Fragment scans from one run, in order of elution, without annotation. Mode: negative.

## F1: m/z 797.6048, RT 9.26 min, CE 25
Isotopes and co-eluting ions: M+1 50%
288.2927 100
737.5831 40
241.2173 32
466.2945 5

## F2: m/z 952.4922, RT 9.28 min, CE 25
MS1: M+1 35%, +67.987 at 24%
748.5279 100
329.2484 94
112.9844 52
303.2323 44
816.5133 13
436.2822 12
377.7970 9
131.8717 9
233.7650 8

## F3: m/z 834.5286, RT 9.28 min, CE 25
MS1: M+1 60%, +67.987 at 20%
305.2484 100
281.2488 48
766.5413 35
580.1512 17
834.5166 12
283.2637 12
580.0709 11
253.2188 11
698.5182 8
96.1090 8
290.1705 7
205.1588 7
584.0752 7
519.1110 6

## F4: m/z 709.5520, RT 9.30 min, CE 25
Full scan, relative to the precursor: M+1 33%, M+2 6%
288.2928 100
241.2168 33
709.5530 11
288.2604 4
287.2845 4
138.8606 4
154.8675 3
304.3234 3

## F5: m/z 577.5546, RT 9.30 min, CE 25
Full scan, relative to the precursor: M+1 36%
531.5510 100
507.4341 44
93.9884 30
104.1227 29

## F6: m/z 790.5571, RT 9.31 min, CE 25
303.2332 100
722.5130 38
730.5508 16
267.2335 14
436.2834 14
280.2370 9
279.2334 9
255.2340 7
281.2444 7
259.2426 6
253.2168 4
418.2738 4
241.2166 3

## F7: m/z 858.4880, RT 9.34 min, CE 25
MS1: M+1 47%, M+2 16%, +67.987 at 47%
303.2331 100
722.5143 53
112.9840 35
580.1061 28
436.2814 13
580.0178 12
233.7848 8

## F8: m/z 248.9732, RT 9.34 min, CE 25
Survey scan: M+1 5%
248.9732 100
112.9841 1

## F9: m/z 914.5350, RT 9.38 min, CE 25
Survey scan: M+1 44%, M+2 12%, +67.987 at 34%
112.9844 100
180.9726 7

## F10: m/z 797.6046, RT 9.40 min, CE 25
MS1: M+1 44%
288.2926 100
241.2170 36
737.5823 34
255.2330 5
281.2492 4
256.2363 4
466.2951 4
282.2527 4
745.5588 3

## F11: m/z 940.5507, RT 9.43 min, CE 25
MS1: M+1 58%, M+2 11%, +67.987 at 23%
112.9844 100
180.9727 5

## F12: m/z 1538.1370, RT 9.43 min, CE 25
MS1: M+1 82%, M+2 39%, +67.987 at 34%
255.2330 100
744.5552 57
281.2488 56
718.5396 52
97.4750 18
97.4818 11
480.3046 6
289.8535 6
255.7519 6
599.5120 6
129.5656 6
415.5833 5
96.6456 5

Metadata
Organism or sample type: Homo sapiens
Instrument: Thermo Q Exactive Orbitrap
This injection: method: negative ion mode; material: renal cancer cells; extract: methanol-chloroform lipid extraction; genotype: STBD1 knockdown (shSTBD1); strain: RCC4; medium: DMEM with 10% fetal bovine serum
Title: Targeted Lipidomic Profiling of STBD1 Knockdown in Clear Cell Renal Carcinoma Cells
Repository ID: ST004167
